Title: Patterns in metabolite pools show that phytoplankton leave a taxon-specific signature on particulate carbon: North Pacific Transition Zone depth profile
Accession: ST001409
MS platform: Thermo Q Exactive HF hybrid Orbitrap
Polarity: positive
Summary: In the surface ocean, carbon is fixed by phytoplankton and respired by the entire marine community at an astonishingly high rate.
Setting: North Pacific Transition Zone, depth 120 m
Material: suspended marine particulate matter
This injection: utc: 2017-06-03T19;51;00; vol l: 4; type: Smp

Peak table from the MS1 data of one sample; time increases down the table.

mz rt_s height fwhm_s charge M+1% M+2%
152.118 139 3.8e4 24 - - -
152.082 140 2.0e5 500 - - -
221.017 140 1.4e5 4 - - -
187.004 140 1.1e5 8 - - -
173.128 140 1.1e5 4 - - -
154.080 140 1.1e5 6 - - -
180.044 140 7.9e4 30 - - -
140.118 140 7.9e4 9 - - -
102.055 140 7.1e4 7 - - -
76.076 140 6.7e4 7 - - -
242.284 140 6.6e4 12 - - -
230.103 140 6.3e4 7 - - -
422.184 140 6.2e4 26 - - -
154.086 140 5.8e4 36 - - -
139.075 140 5.5e4 20 - - -
244.118 140 5.2e4 43 - - -
170.129 140 4.9e4 81 - - -
140.071 140 4.7e4 28 - - -
208.108 140 4.6e4 34 - - -
145.097 140 4.5e4 132 - - -
176.118 140 4.5e4 386 - - -
196.097 140 4.1e4 6 - - -
86.061 141 2.1e5 17 - - -
111.067 141 1.9e5 138 - - -
394.189 141 9.9e4 7 - - -
380.173 141 9.4e4 7 - - -
135.066 141 9.2e4 44 - - -
290.062 141 8.9e4 7 - - -
298.042 141 7.0e4 5 - - -
210.112 141 6.7e4 33 - - -
158.081 141 6.4e4 25 - - -
439.210 141 5.6e4 5 - - -
177.077 141 5.6e4 33 - - -
312.193 141 4.1e4 5 - - -
115.050 141 3.6e4 51 - - -
151.035 142 7.5e4 25 - - -
270.134 143 6.8e4 6 - - -
143.048 143 6.0e4 17 - - -
122.547 143 4.9e4 29 - - -
126.055 143 4.4e4 10 - - -
156.077 143 1.4e5 178 - - -
94.547 143 8.8e4 27 - - -
445.151 143 7.5e4 8 - - -
181.031 143 7.3e4 13 - - -
330.264 143 6.3e4 15 - - -
134.118 143 5.6e4 83 - - -
434.669 143 4.6e4 17 - - -
122.006 143 4.4e4 45 - - -
91.095 143 4.4e4 84 - - -
446.153 143 4.4e4 7 - - -
179.054 143 4.2e4 21 - - -
210.076 143 3.9e4 19 - - -
320.116 143 3.7e4 5 - - -
227.533 143 3.5e4 39 - - -
135.092 143 3.2e4 8 - - -
328.624 144 1.5e5 29 - - -
166.046 144 1.0e5 31 - - -
126.077 144 1.0e5 158 - - -
295.117 144 7.9e4 173 - - -
276.093 144 6.5e4 36 - - -
166.082 144 5.5e4 25 - - -
142.052 144 5.0e4 37 - - -
73.532 144 4.8e4 29 - - -
215.103 144 3.4e4 12 - - -
167.068 144 3.3e4 15 - - -
256.300 145 5.1e4 95 - - -
192.062 145 4.9e4 19 - - -
113.084 145 4.0e4 38 - - -
186.222 145 3.5e4 9 - - -
148.039 146 3.5e4 25 - - -
245.150 146 3.0e4 26 - - -
82.014 147 5.6e4 43 - - -
275.143 147 4.2e4 23 - - -
64.065 147 4.0e4 25 - - -
411.216 147 3.1e4 12 - - -
274.057 148 9.6e4 34 - - -
539.711 148 4.0e4 21 - - -
156.113 148 3.3e4 10 - - -
155.107 150 3.4e4 8 - - -
657.255 151 5.6e4 159 - - -
272.150 151 3.2e4 8 - - -
219.124 151 3.1e4 8 - - -
96.045 152 2.1e5 10 - - -
434.168 152 1.0e5 177 1 40 -
143.067 152 6.7e4 35 - - -
170.129 152 4.6e4 47 - - -
279.019 152 4.2e4 28 - - -
294.097 152 3.5e4 26 - - -
128.107 152 3.3e4 16 - - -
176.093 152 3.1e4 9 - - -
299.160 153 4.1e4 10 - - -
162.091 154 3.8e4 25 - - -
119.086 155 1.7e5 5 - - -
157.170 155 1.1e5 127 - - -
339.621 155 4.8e4 14 - - -
315.043 155 3.2e4 6 - - -
69.045 156 2.0e5 164 - - -
550.708 156 6.1e4 38 - - -
329.125 156 5.4e4 114 - - -
262.144 156 3.8e4 13 - - -
136.062 158 3.7e4 15 - - -
256.263 158 3.2e4 15 - - -
151.091 159 7.8e4 11 - - -
382.200 159 3.7e4 20 - - -
115.095 159 3.6e4 26 - - -
136.112 159 3.2e4 20 - - -
199.144 160 5.9e4 45 - - -
212.895 160 4.0e4 15 - - -
193.002 160 3.9e4 29 - - -
123.055 162 1.9e5 12 - - -
218.129 162 4.0e4 180 - - -
461.139 162 3.4e4 19 - - -
119.086 163 1.4e5 8 - - -
357.098 163 7.4e4 192 - - -
467.134 163 5.4e4 25 - - -
243.593 163 4.0e4 15 - - -
136.022 163 3.6e4 25 - - -
194.093 163 3.2e4 23 - - -
163.075 163 4.5e4 45 - - -
398.994 163 4.2e4 66 - - -
281.150 163 3.2e4 6 - - -
140.107 163 3.1e4 6 - - -
149.107 163 3.1e4 28 - - -
269.035 165 3.8e4 58 - - -
204.113 165 3.6e4 10 - - -
658.250 165 3.5e4 12 - - -
97.040 166 1.9e5 16 - - -
160.087 166 3.3e4 6 - - -
220.133 166 3.2e4 20 - - -
71.061 167 3.6e4 88 - - -
147.055 167 3.4e4 28 - - -
98.097 168 3.7e4 31 - - -
119.086 169 8.9e4 6 - - -
108.056 170 3.2e4 11 - - -
213.094 171 1.2e5 9 - - -
101.079 171 3.5e4 31 - - -
133.076 172 3.7e4 16 - - -
179.054 172 3.4e4 10 - - -
266.007 172 3.4e4 7 - - -
73.077 173 5.0e4 98 - - -
106.053 174 3.9e4 13 - - -
64.065 174 3.2e4 16 - - -
135.097 174 4.2e4 26 - - -
197.122 174 3.2e4 5 - - -
294.097 174 3.2e4 7 - - -
140.107 174 3.2e4 6 - - -
226.107 174 3.0e4 4 - - -
192.096 175 4.3e4 28 - - -
168.096 176 1.4e5 21 - - -
165.139 176 4.1e4 33 - - -
100.051 176 3.5e4 33 - - -
149.060 176 3.3e4 9 - - -
192.138 176 3.1e4 43 - - -
166.117 177 4.1e4 29 - - -
162.091 177 3.6e4 13 - - -
203.129 178 3.8e4 54 - - -
211.108 178 3.4e4 5 - - -
93.045 178 3.2e4 7 - - -
314.186 179 7.7e4 36 - - -
98.080 180 3.8e4 15 - - -
148.097 181 6.7e4 38 - - -
126.055 181 4.0e4 105 - - -
110.080 181 3.5e4 12 - - -
221.128 181 3.4e4 7 - - -
315.190 182 3.9e4 26 - - -
176.093 182 3.6e4 16 - - -
262.144 182 3.2e4 8 - - -
406.222 184 4.0e4 56 - - -
187.097 184 3.5e4 50 - - -
365.207 184 1.8e5 268 - - -
279.159 184 5.0e4 62 - - -
400.973 184 4.3e4 37 - - -
241.004 184 3.9e4 34 - - -
314.908 184 3.7e4 21 - - -
311.020 185 6.4e4 6 - - -
299.160 185 4.0e4 42 - - -
177.055 185 3.7e4 13 - - -
382.200 185 3.2e4 9 - - -
161.071 185 3.0e4 15 - - -
128.107 187 3.9e4 24 - - -
149.060 187 3.5e4 10 - - -
127.064 187 3.4e4 9 - - -
209.103 187 3.0e4 10 - - -
353.207 188 1.0e5 305 - - -
366.210 188 4.8e4 69 - - -
166.061 188 4.7e4 10 - - -
115.095 188 3.4e4 11 - - -
120.081 188 3.2e4 8 - - -
154.061 188 3.0e4 10 - - -
193.002 189 3.3e4 23 - - -
215.103 189 3.1e4 25 - - -
194.093 191 4.0e4 31 - - -
183.113 191 3.1e4 8 - - -
411.780 191 3.1e4 5 - - -
144.077 191 3.1e4 20 - - -
316.285 192 3.8e4 15 - - -
341.919 192 3.6e4 10 - - -
226.107 192 3.3e4 5 - - -
209.128 192 3.2e4 49 - - -
195.124 194 5.3e4 7 - - -
242.284 194 3.5e4 7 - - -
150.091 194 3.1e4 5 - - -
183.161 194 3.1e4 17 - - -
113.084 194 3.0e4 16 - - -
193.144 194 3.9e4 168 - - -
328.202 194 3.5e4 63 - - -
221.129 194 3.2e4 9 - - -
353.352 194 3.2e4 45 - - -
405.200 195 9.3e4 162 - - -
539.711 195 4.4e4 28 - - -
123.081 195 3.5e4 7 - - -
106.053 195 3.4e4 13 - - -
211.108 195 3.0e4 5 - - -
128.071 196 7.5e4 24 - - -
182.030 196 6.5e4 26 - - -
189.002 196 3.9e4 37 - - -
243.134 196 3.8e4 26 - - -
225.123 196 3.4e4 161 - - -
382.200 196 3.1e4 5 - - -
172.097 197 3.8e4 119 - - -
223.895 197 3.1e4 14 - - -
150.112 199 2.1e5 14 - - -
148.039 199 3.5e4 5 - - -
262.144 199 3.4e4 12 - - -
456.884 200 9.9e4 23 - - -
234.912 200 8.1e4 19 - - -
415.776 200 6.6e4 10 - - -
115.050 200 4.2e4 81 - - -
461.139 200 3.5e4 15 - - -
329.622 200 3.1e4 9 - - -
284.149 201 1.9e5 27 1 16 -
656.253 201 1.8e5 160 - - -
277.890 201 1.3e5 59 - - -
145.979 201 1.0e5 56 - - -
126.078 201 8.5e4 57 - - -
187.004 201 7.2e4 44 - - -
446.865 201 6.5e4 15 - - -
339.920 201 5.9e4 16 - - -
315.043 201 5.8e4 28 - - -
283.819 201 4.7e4 13 - - -
310.830 201 4.3e4 8 - - -
156.138 201 3.5e4 12 - - -
193.134 202 1.6e5 439 - - -
130.967 202 1.5e5 55 - - -
219.899 202 1.5e5 25 - - -
153.102 202 1.1e5 46 - - -
414.989 202 1.0e5 62 - - -
105.954 202 1.0e5 55 - - -
445.274 202 9.8e4 259 - - -
167.007 202 9.4e4 55 - - -
236.910 202 6.2e4 15 - - -
196.885 202 4.5e4 16 - - -
249.185 202 3.9e4 146 - - -
119.086 202 3.8e4 18 - - -
100.051 202 3.5e4 17 - - -
414.259 202 3.3e4 68 - - -
194.886 203 2.1e5 15 - - -
192.888 203 1.9e5 31 - - -
279.889 203 1.6e5 56 - - -
221.897 203 1.3e5 33 - - -
413.778 203 1.1e5 10 - - -
458.882 203 9.9e4 15 - - -
328.842 203 8.0e4 11 - - -
281.888 203 7.0e4 43 - - -
132.965 203 6.5e4 30 - - -
274.274 203 4.7e4 20 - - -
277.935 203 4.6e4 21 - - -
147.977 203 4.6e4 62 - - -
326.925 203 4.2e4 60 - - -
275.937 203 3.7e4 21 - - -
253.941 203 3.6e4 8 - - -
533.799 203 3.5e4 6 - - -
227.530 203 3.3e4 47 - - -
169.108 203 3.0e4 13 - - -
116.118 204 1.4e5 258 - - -
411.780 204 7.7e4 10 - - -
312.909 204 7.4e4 62 - - -
416.987 204 5.3e4 69 - - -
368.822 204 4.5e4 15 - - -
115.095 204 3.4e4 11 - - -
550.708 205 5.9e4 39 - - -
400.973 205 4.3e4 19 - - -
329.622 205 4.0e4 43 - - -
163.075 205 3.9e4 19 - - -
212.033 205 3.4e4 34 - - -
122.006 207 3.7e4 33 - - -
218.139 207 3.1e4 13 - - -
158.096 207 3.0e4 6 - - -
106.053 209 3.6e4 5 - - -
161.082 210 3.1e4 6 - - -
192.138 210 3.0e4 7 - - -
370.234 212 9.3e4 304 - - -
435.167 212 3.9e4 16 - - -
176.093 212 3.7e4 60 - - -
136.062 213 7.3e4 21 - - -
221.105 213 4.7e4 22 - - -
73.532 213 3.1e4 8 - - -
252.109 215 1.3e5 19 - - -
226.180 215 3.7e4 78 - - -
173.100 215 1.0e5 12 - - -
243.134 216 3.5e4 25 - - -
116.071 217 1.4e5 26 - - -
193.002 217 3.7e4 13 - - -
120.081 217 3.1e4 5 - - -
272.150 217 3.0e4 18 - - -
174.106 218 3.4e4 8 - - -
262.144 218 3.3e4 16 - - -
154.086 218 3.1e4 11 - - -
211.108 218 3.0e4 48 - - -
201.113 218 3.0e4 7 - - -
97.084 219 1.3e5 8 - - -
539.712 219 5.4e4 31 - - -
240.171 219 4.5e4 80 - - -
177.055 219 4.0e4 17 - - -
203.129 219 3.8e4 64 - - -
167.101 219 3.3e4 33 - - -
439.212 219 3.1e4 7 - - -
125.079 220 2.1e5 7 - - -
124.041 220 1.4e5 98 - - -
170.078 220 8.1e4 5 - - -
158.154 220 4.9e4 265 - - -
331.202 220 4.8e4 164 - - -
152.067 220 4.3e4 6 - - -
165.139 220 4.1e4 63 - - -
172.081 220 3.9e4 5 - - -
279.019 220 3.9e4 114 - - -
551.209 220 3.8e4 14 - - -
150.091 220 3.8e4 31 - - -
149.060 220 3.7e4 56 - - -
323.175 220 3.7e4 128 - - -
165.077 220 3.7e4 73 - - -
188.118 220 3.2e4 30 - - -
242.158 220 3.1e4 57 - - -
177.102 220 3.1e4 31 - - -
278.248 220 3.1e4 19 - - -
168.102 220 3.0e4 7 - - -
189.095 221 5.7e4 6 - - -
206.129 221 3.9e4 47 - - -
259.255 221 3.7e4 74 - - -
308.197 221 3.3e4 14 - - -
105.066 222 6.0e4 307 - - -
93.045 222 5.9e4 34 - - -
195.123 224 5.2e4 8 - - -
245.150 224 4.0e4 9 - - -
97.065 224 3.0e4 20 - - -
256.263 225 4.0e4 161 - - -
106.053 225 3.3e4 16 - - -
353.352 225 4.1e4 111 - - -
388.196 225 3.6e4 23 - - -
226.108 225 3.6e4 68 - - -
149.107 225 3.1e4 7 - - -
194.123 226 3.6e4 5 - - -
230.248 226 3.4e4 11 - - -
133.076 226 3.3e4 39 - - -
98.080 226 3.0e4 5 - - -
435.167 227 3.8e4 21 - - -
164.101 229 7.7e4 12 - - -
134.081 229 3.8e4 8 - - -
318.170 229 3.6e4 58 - - -
313.996 230 5.9e4 205 - - -
124.112 230 5.2e4 154 - - -
166.117 230 3.2e4 35 - - -
115.557 230 3.0e4 14 - - -
183.113 231 3.4e4 46 - - -
156.138 231 3.2e4 44 - - -
266.007 231 3.1e4 24 - - -
406.222 232 3.9e4 105 - - -
112.059 232 3.4e4 29 - - -
284.295 233 4.7e4 119 - - -
73.532 233 3.8e4 25 - - -
243.593 233 3.3e4 23 - - -
238.118 233 3.1e4 38 - - -
104.107 233 3.0e4 19 - - -
209.103 233 3.0e4 28 - - -
113.084 234 3.2e4 51 - - -
240.123 234 3.1e4 16 - - -
313.044 235 6.3e4 263 - - -
299.160 235 3.6e4 99 - - -
147.055 235 3.5e4 61 - - -
120.056 235 3.4e4 8 - - -
124.039 236 1.1e5 39 - - -
336.326 236 4.6e4 272 - - -
107.049 236 3.6e4 147 - - -
314.179 236 3.2e4 9 - - -
166.117 237 3.6e4 90 - - -
168.102 237 3.1e4 13 - - -
140.107 237 3.0e4 14 - - -
172.091 238 1.3e5 12 - - -
111.075 240 3.3e4 19 - - -
142.052 240 3.1e4 6 - - -
121.043 241 8.6e4 14 - - -
131.162 241 3.8e4 51 - - -
114.055 242 4.1e4 124 - - -
339.621 243 5.0e4 45 - - -
211.300 243 3.8e4 10 - - -
135.092 243 3.6e4 31 - - -
382.200 243 3.4e4 28 - - -
149.107 243 3.2e4 9 - - -
97.065 243 3.1e4 44 - - -
203.093 243 3.1e4 31 - - -
